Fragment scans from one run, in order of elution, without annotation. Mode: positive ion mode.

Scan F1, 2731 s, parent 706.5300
184.0267	100
185.0163	24
186.0060	12
688.5557	3

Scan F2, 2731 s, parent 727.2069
146.9818	100
543.4379	36
544.4412	33
521.4559	24
522.4590	20
668.4333	11
667.4298	9
184.0734	7
147.9850	4

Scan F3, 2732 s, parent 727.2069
667.4946	100
668.5050	61
543.5084	13
544.4825	9
629.5478	5
682.5167	4
184.0664	4

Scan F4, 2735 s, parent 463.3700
446.1312	100
290.1286	87
291.1219	67
305.1450	65
445.3557	59
141.0101	54
142.0808	49
304.2317	49
289.0517	36
99.0703	33

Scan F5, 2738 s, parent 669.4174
564.1694	100
504.1013	86
432.0422	73
651.4143	46
563.4299	43
606.5583	40
613.2719	39
431.0291	28
605.6305	25
474.0719	19

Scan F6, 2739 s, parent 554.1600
237.0791	100
239.0758	58
238.0796	32

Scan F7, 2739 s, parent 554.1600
237.0823	100
239.0638	71
505.1505	42
238.0740	35
537.1700	34
536.4054	19
491.4457	7
509.4245	4

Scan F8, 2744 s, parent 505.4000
283.0625	100
460.3894	92
281.0326	65
417.1644	60
488.9654	51
487.5196	46
282.0367	43
343.1496	20
223.1005	19
284.1776	14

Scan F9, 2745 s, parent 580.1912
535.4963	100
562.5346	98
561.5618	44
564.0246	30
517.5650	27
265.3320	27
266.3234	26
237.1533	25
482.4256	23
267.2102	23

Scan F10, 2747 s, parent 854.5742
184.0731	100
222.0136	47
767.4584	13
120.9660	8
207.9977	7
305.9801	4
669.4791	3

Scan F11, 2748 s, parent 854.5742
669.6179	100
836.6600	56
767.5986	54
753.5774	39
837.6388	30
222.0245	27
610.6000	17
608.6637	15
795.5975	13
796.8165	12

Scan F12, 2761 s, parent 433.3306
98.9843	100
149.0233	46
210.9502	18
208.9528	15
238.9998	3

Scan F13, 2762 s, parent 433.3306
275.1156	100
289.0873	99
141.1122	71
127.0163	61
320.9283	42
307.1404	36
322.8743	32
293.1645	26
99.1356	18
148.9915	17

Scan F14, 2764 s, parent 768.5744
551.5028	100
198.9742	22
313.2739	15
239.2369	9
184.0732	6
95.0857	5
109.1013	4

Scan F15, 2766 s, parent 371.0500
195.0360	100
116.9681	16
329.0077	11
310.9970	10
268.9499	8
371.0547	6
353.0438	5

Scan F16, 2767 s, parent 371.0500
328.9603	100
354.9657	32
259.1351	29
353.0868	25
194.9741	25
294.9799	12
310.9595	12
128.9488	10
241.1042	9
146.9805	8

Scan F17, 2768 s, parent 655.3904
194.9901	100
637.4300	97
638.3621	82
592.6392	63
599.3589	59
597.4719	21
578.1801	20
356.0610	20
550.4203	18
591.8200	17

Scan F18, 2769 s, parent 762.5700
727.1420	100
577.5787	92
621.5269	77
183.9929	35
744.6594	26
704.5315	16
578.9559	15
505.0768	13
728.2134	9
730.6923	7

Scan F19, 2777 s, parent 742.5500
697.5043	100
601.5320	60
184.0114	49
683.4490	48
724.5873	21
649.4866	17
696.5623	11
379.3806	8
725.5989	7
679.5165	6

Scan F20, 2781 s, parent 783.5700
584.5632	100
765.4681	87
183.9415	83
642.6208	53
611.5680	28
583.5329	27
599.4694	27
724.6060	20
664.5920	19
566.4526	18

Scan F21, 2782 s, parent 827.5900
102.0551	100
184.0732	21
279.2681	11
644.4716	5
95.0857	4
324.2896	4
146.9817	3
121.1013	3
135.1168	3

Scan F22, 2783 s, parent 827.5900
583.5551	100
542.3269	30
782.5435	29
324.3112	26
361.3024	15
767.5288	8
496.3418	8
768.5518	7
809.5763	7
827.5927	3

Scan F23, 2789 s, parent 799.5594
184.0732	100
193.0366	13
185.0766	11
219.1750	7
363.1762	5
552.5019	5
234.1591	3

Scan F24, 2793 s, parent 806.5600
184.0061	100
184.9917	21
589.5671	11
788.5989	9
186.0025	7
221.9387	6
704.5072	5
705.5438	4
665.5981	4
422.3306	4

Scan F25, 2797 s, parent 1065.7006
1047.8029	100
809.6182	16
967.6749	13
520.5847	12
862.5751	11
684.6349	11
538.5525	11
844.5471	11
631.3795	10
411.2820	9

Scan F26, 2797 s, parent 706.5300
184.0734	100
185.0770	22
186.0778	11
124.9999	3

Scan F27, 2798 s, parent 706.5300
184.0214	100
185.0002	27
186.0126	12
688.5004	3

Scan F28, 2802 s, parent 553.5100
240.1824	100
239.1600	97
241.2242	21
123.0396	14
137.0563	12
222.1548	10
221.1841	9
536.1268	9
504.2085	7
125.1138	7

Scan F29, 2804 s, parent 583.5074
279.2434	100
565.5217	47
269.2298	23
534.2914	23
491.5964	21
509.6069	17
285.3012	15
547.6077	12
425.5084	11
520.5851	10

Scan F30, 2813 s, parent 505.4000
460.3098	100
283.0501	87
487.4650	69
281.0557	59
417.1593	55
489.1371	37
282.0807	27
488.4374	22
459.6528	19
442.3512	17

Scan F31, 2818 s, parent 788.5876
603.6117	100
184.0439	21
730.6257	13
770.6437	13
616.5515	8
647.5226	7

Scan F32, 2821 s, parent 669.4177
611.5146	100
432.1316	92
624.4142	62
474.0762	59
564.2266	54
504.1336	50
606.5033	39
431.2198	32
623.5457	27
563.4844	27

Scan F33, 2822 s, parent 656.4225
500.2432	100
499.2400	33
556.3057	18
444.1804	16
443.1765	7
555.3018	3

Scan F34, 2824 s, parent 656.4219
499.2395	100
555.3019	66
611.3641	15
443.1766	5

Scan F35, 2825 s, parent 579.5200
266.2593	100
265.2332	74
267.2502	45
239.2092	44
240.2153	42
322.2954	23
505.5692	22
241.2428	20
248.2089	18
323.2595	14

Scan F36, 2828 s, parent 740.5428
695.4288	100
599.4349	19
639.4563	16
647.4272	14
571.5331	12
722.5361	12
677.5389	8
604.7480	4
696.0797	4
723.4664	4

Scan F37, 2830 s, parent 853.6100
609.5767	100
808.5967	27
350.2794	17
542.2635	15
324.2750	11
568.3480	10
361.2385	8
387.3508	7
522.3703	4
807.9553	3

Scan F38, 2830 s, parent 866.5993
609.6226	100
681.7571	86
258.1075	83
803.5569	45
848.7416	41
765.5778	35
577.6471	23
655.2871	19
622.8367	17
627.6356	16

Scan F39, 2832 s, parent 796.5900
579.5875	100
625.5867	31
578.6248	31
577.6078	15

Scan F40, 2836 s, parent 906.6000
429.1006	100
848.7284	82
888.7157	74
355.1292	48
889.7135	28
601.6927	24
591.6449	20
871.9581	19
341.0672	16
843.7008	16

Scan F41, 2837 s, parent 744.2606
429.0685	100
445.0893	38
667.0724	36
681.1475	30
355.0558	24
371.0633	23
280.9979	8
297.0265	7
519.0878	6
651.2351	5

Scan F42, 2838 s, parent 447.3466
289.0612	100
141.0746	67
307.1240	29
85.1118	17
99.0682	14
148.9739	7

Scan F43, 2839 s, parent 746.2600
575.5287	100
431.0717	40
669.1299	27
683.0925	26
429.0551	20
430.0605	17
447.0785	16
183.9897	11
445.0802	9
446.1262	9

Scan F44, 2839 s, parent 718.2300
669.0691	100
683.2008	57
431.0782	57
447.1191	33
430.1349	27
429.1553	26
445.0577	17
373.0941	15
357.0633	15
371.0423	11

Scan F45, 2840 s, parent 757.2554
184.0732	100
185.0765	25
186.0773	16

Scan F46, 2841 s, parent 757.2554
183.9997	100
185.0032	29
698.5432	27
697.5671	22
739.6542	16
186.0609	11
738.6831	11
712.6313	4
586.5468	4
699.4415	4

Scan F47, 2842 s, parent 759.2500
184.0085	100
281.0616	38
504.1962	35
282.0121	22
185.0865	21
740.8530	18
430.1281	18
741.7546	17
429.2179	16
502.8180	12

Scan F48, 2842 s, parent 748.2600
431.1260	100
671.1707	99
433.0948	75
685.2125	65
576.5524	60
184.0698	59
432.1297	56
447.1720	41
430.1375	38
577.6483	35

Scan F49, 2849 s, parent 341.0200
324.9641	100
285.2758	43
267.2831	29
95.0892	17
97.0500	15
323.2317	15
109.0954	12
111.0474	12
322.2600	10
123.1393	8

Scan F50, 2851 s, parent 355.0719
267.0348	100
103.0977	41
175.0740	27
337.2587	15
339.0378	6
285.0122	5
336.3467	3

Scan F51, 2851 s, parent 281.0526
281.0517	100
265.0202	14
266.9994	3
254.9631	1
251.0033	1

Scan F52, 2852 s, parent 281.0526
263.1652	100
221.1058	89
235.2416	13
264.2521	10
207.1170	8
155.1104	8
153.1993	7
165.2004	7
253.1474	7
223.1598	7

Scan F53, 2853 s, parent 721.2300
184.0347	100
702.6533	30
185.0353	17

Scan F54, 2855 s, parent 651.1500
341.2780	100
594.4522	53
595.4510	40
367.2874	18
267.3123	17
632.6694	16
633.5513	14
355.0513	13
293.2152	13
606.7313	12

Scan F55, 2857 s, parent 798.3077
580.5643	100
579.5756	57
603.5745	55
578.5250	39
581.5369	23
626.5266	20
625.6411	14
184.0357	12
613.4899	10
779.6711	10

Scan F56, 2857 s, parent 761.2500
184.0339	100
620.5662	20
743.4561	17
184.8913	14
506.2263	8
619.6078	6
505.2377	6
237.0614	6
576.7786	6
588.6138	5

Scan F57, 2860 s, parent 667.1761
622.3733	100
649.4949	24
621.4868	19
603.4473	14
650.5428	9
429.1552	9
604.5744	8
648.6674	7
311.3190	7
355.0851	5

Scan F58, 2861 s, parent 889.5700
629.5852	100
628.5947	30
627.5403	21
871.7036	12
704.6732	9
343.3061	6
831.6064	5
341.3751	5
342.2545	4

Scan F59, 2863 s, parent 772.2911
601.5690	100
194.9393	65
599.5477	50
577.5646	44
600.5483	34
578.5809	25
617.6040	6
618.5559	3
754.5604	3
184.0865	3

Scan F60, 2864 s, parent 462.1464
360.0295	100
342.0185	63
359.0291	34
149.0450	32
430.0913	20
341.0193	15
374.8399	7
325.9828	7
304.0782	6
307.7293	6

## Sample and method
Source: Mus musculus
Instrument: LTQ Orbitrap Velos
Study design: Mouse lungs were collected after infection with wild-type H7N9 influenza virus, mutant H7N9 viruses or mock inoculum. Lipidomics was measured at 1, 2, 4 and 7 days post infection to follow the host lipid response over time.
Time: 7 days
Method: lipidomics LC-MS/MS positive mode, LTQ Orbitrap Velos
Material: lung
Project: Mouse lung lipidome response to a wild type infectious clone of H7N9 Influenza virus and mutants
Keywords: omics, lipidomics, H7N9
